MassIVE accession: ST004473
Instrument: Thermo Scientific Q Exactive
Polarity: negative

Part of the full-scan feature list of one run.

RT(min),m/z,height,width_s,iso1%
2.34,341.170,5.3e5,4,-
2.34,245.139,5.1e5,9,-
2.34,437.291,4.3e5,6,-
2.34,915.599,4.3e5,7,-
2.34,345.119,3.8e5,13,-
2.34,331.104,3.5e5,12,-
2.34,355.103,3.4e5,3,-
2.34,273.172,3.3e5,3,-
2.34,145.051,3.3e5,6,-
2.34,370.268,3.1e5,8,-
2.34,537.380,3.0e5,8,-
2.34,207.139,3.0e5,2,-
2.34,275.046,2.8e5,2,-
2.34,227.056,1.4e6,6,-
2.34,919.562,6.6e5,5,58
2.34,287.078,4.2e5,13,-
2.34,314.206,4.1e5,7,-
2.34,345.228,3.7e5,3,-
2.34,251.202,3.0e5,2,-
2.34,431.193,2.9e5,4,-
2.35,343.228,9.4e5,6,-
2.35,439.307,8.1e5,19,-
2.35,341.306,7.0e5,5,-
2.35,453.395,6.9e5,5,-
2.35,469.354,6.0e5,7,-
2.35,223.171,5.4e5,4,-
2.35,277.182,5.2e5,4,-
2.35,166.051,5.0e5,7,-
2.35,355.322,4.9e5,5,-
2.35,581.515,4.7e5,2,-
2.35,891.531,4.4e5,5,77
2.35,396.247,3.4e5,3,-
2.35,428.346,3.2e5,3,-
2.35,201.041,3.1e5,6,-
2.35,195.139,3.0e5,7,-
2.35,429.177,2.6e5,3,-
2.35,273.207,4.4e5,6,-
2.35,297.615,3.1e5,3,-
2.36,369.265,1.2e6,13,-
2.36,423.276,4.7e5,13,-
2.36,156.001,2.6e5,6,-
2.36,283.118,1.4e6,2,-
2.36,395.244,1.1e6,14,-
2.36,697.319,8.2e5,7,-
2.36,441.359,8.0e5,4,-
2.36,259.155,6.6e5,5,-
2.36,293.139,4.9e5,6,-
2.36,269.067,4.2e5,13,-
2.36,146.908,2.9e5,2,-
2.36,327.291,2.8e5,3,-
2.37,371.281,1.3e6,5,24
2.37,255.106,1.2e6,3,-
2.37,381.265,9.0e5,9,28
2.37,317.212,3.0e5,5,-
2.37,417.214,2.5e5,4,-
2.37,120.038,2.4e5,2,-
2.37,279.087,5.0e5,5,-
2.37,225.186,2.9e5,3,-
2.37,303.145,2.8e5,5,-
2.38,295.228,1.2e6,8,23
2.38,287.222,5.3e5,8,-
2.38,211.098,4.8e5,9,-
2.38,183.066,4.8e5,9,-
2.38,309.244,2.9e5,2,-
2.38,122.033,2.5e5,4,-
2.38,426.295,2.4e5,3,-
2.38,240.059,1.0e6,12,-
2.38,313.275,8.2e5,6,-
2.38,319.228,5.1e5,8,-
2.38,425.364,4.9e5,6,-
2.38,87.045,3.1e5,6,-
2.38,244.138,2.6e5,2,-
2.38,409.223,2.1e5,4,-
2.39,253.124,6.5e5,6,-
2.39,365.234,3.6e5,7,-
2.39,244.091,2.3e5,3,-
2.39,224.028,2.7e5,5,-
2.39,314.169,2.3e5,4,-
2.40,221.082,1.1e6,5,-
2.40,179.012,6.4e5,8,-
2.40,155.035,4.5e5,9,-
2.40,271.219,2.1e5,2,-
2.40,197.155,3.6e5,5,-
2.40,293.212,3.5e5,5,-
2.41,411.348,1.2e6,7,27
2.41,328.222,3.8e5,6,-
2.41,151.040,2.2e5,2,-
2.41,181.009,2.1e5,2,-
2.41,127.077,3.2e5,5,-
2.41,300.117,2.6e5,5,-
2.41,189.077,2.6e5,3,-
2.42,295.192,1.0e6,7,-
2.42,225.062,6.4e5,8,-
2.42,260.086,2.8e5,2,-
2.42,151.077,2.7e5,3,-
2.42,295.082,2.3e5,3,-
2.43,257.176,1.3e6,5,-
2.43,233.155,1.0e6,7,-
2.43,149.010,8.5e5,7,-
2.43,166.040,8.1e5,6,-
2.43,309.207,5.0e5,7,-
2.43,511.400,4.0e5,4,-
2.43,521.385,3.5e5,6,-
2.43,461.364,3.4e5,5,-
2.43,352.125,3.3e5,3,-
2.43,284.122,2.5e5,3,-
2.43,267.197,4.5e5,6,-
2.43,303.182,3.6e5,5,-
2.43,443.248,3.4e5,5,-
2.43,153.056,2.5e5,3,-
2.44,399.312,1.2e6,7,-
2.44,312.227,8.6e5,7,-
2.44,206.163,6.5e5,5,-
2.44,279.124,3.6e5,5,-
2.44,539.432,2.7e5,2,-
2.44,302.169,2.2e5,2,-
2.44,316.185,4.1e5,6,-
2.44,276.117,3.9e5,4,-
2.45,230.148,1.4e6,5,-
2.45,285.244,6.0e5,5,-
2.45,217.108,4.6e5,5,-
2.45,316.148,3.1e5,3,-
2.46,339.218,1.3e6,13,25
2.46,265.181,4.6e5,3,-
2.46,336.130,4.4e5,2,-
2.46,343.169,4.1e5,2,-
2.46,245.176,3.0e5,3,-
2.46,231.124,1.2e6,4,-
2.46,253.181,1.1e6,7,-
2.46,396.348,1.0e6,6,-
2.46,353.233,8.6e5,10,-
2.46,157.051,4.7e5,9,-
2.46,411.203,4.5e5,8,-
2.46,371.317,3.7e5,3,-
2.46,409.260,3.5e5,8,-
2.46,387.098,3.4e5,6,-
2.47,91.022,8.6e5,5,-
2.47,227.129,6.6e5,11,-
2.47,203.056,6.2e5,6,-
2.47,297.047,5.6e5,5,-
2.47,373.046,4.2e5,5,-
2.47,142.917,3.7e5,1,-
2.47,272.159,3.7e5,3,-
2.47,191.071,3.6e5,3,-
2.47,270.618,3.6e5,3,-
2.47,613.506,1.3e6,2,34
2.47,209.155,1.3e6,5,-
2.47,194.906,1.1e6,2,-
2.47,497.385,7.2e5,6,-
2.47,217.072,6.5e5,7,-
2.47,155.108,4.2e5,4,-
2.48,315.075,1.0e6,6,-
2.48,270.929,6.0e5,1,-
2.48,208.062,4.8e5,4,-
2.48,215.129,4.3e5,9,-
2.48,611.453,3.8e5,2,-
2.48,330.164,3.2e5,5,-
2.48,133.992,7.7e5,4,-
2.48,201.113,6.3e5,9,-
2.48,225.077,5.8e5,6,-
2.48,335.223,4.7e5,4,-
2.48,112.986,4.1e5,10,-
2.49,221.155,5.7e5,4,-
2.49,529.446,6.3e5,2,-
2.49,541.338,5.4e5,1,-
2.49,268.930,4.7e5,2,-
2.49,485.349,4.4e5,2,-
2.49,541.374,4.4e5,2,-
2.50,457.227,9.1e5,4,-
2.50,923.506,9.1e5,9,-
2.50,381.229,8.8e5,13,-
2.50,499.365,6.3e5,6,-
2.50,525.380,4.0e5,15,-
2.50,483.259,5.7e5,5,-
2.50,171.030,4.6e5,2,-
2.51,483.296,1.1e6,4,-
2.51,441.323,1.0e6,16,-
2.51,515.432,8.7e5,4,-
2.51,370.305,8.0e5,6,-
2.51,514.274,7.6e5,2,-
2.51,471.332,7.4e5,5,-
2.51,224.919,7.2e5,5,-
2.51,457.318,6.6e5,7,-
2.51,249.027,5.3e5,3,-
2.51,443.338,5.2e5,6,-
2.51,385.259,1.2e6,15,-
2.51,471.297,9.6e5,11,-
2.51,372.248,9.3e5,7,-
2.51,241.057,9.0e5,14,-
2.51,585.474,8.7e5,5,-
2.51,343.103,8.6e5,3,-
2.51,513.307,8.4e5,9,-
2.51,365.197,7.3e5,5,-
2.51,153.092,6.3e5,7,-
2.51,511.364,5.4e5,7,-
2.52,228.169,1.4e6,5,-
2.52,415.307,1.4e6,6,-
2.52,487.401,1.0e6,3,-
2.52,510.290,1.0e6,3,-
2.52,130.944,1.0e6,10,-
